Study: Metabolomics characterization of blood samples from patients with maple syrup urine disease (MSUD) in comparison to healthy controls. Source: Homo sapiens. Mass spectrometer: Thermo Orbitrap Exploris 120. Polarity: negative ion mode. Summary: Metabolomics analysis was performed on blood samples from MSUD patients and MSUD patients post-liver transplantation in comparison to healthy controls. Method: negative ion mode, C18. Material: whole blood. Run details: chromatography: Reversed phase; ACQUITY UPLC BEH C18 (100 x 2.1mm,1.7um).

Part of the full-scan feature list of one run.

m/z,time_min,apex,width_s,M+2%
197.797,7.77,7.0e5,13,-
90.999,7.77,3.4e5,7,-
150.953,7.77,3.0e5,4,-
165.894,7.79,4.6e5,15,-
96.959,7.80,3.1e6,9,-
99.925,7.80,3.3e5,17,-
110.925,7.83,3.5e6,4,-
114.933,7.83,3.8e5,18,-
288.936,7.83,3.2e5,10,-
96.959,7.84,3.6e6,3,-
102.956,7.84,2.1e6,28,-
112.985,7.85,2.9e6,12,-
90.999,7.86,3.6e5,7,-
112.985,7.87,2.8e6,1,-
150.953,7.87,3.0e5,5,-
96.959,7.87,3.8e6,2,-
130.086,7.87,1.8e6,30,-
110.925,7.91,3.7e6,2,-
197.818,7.92,5.5e5,6,-
110.925,7.93,3.8e6,2,-
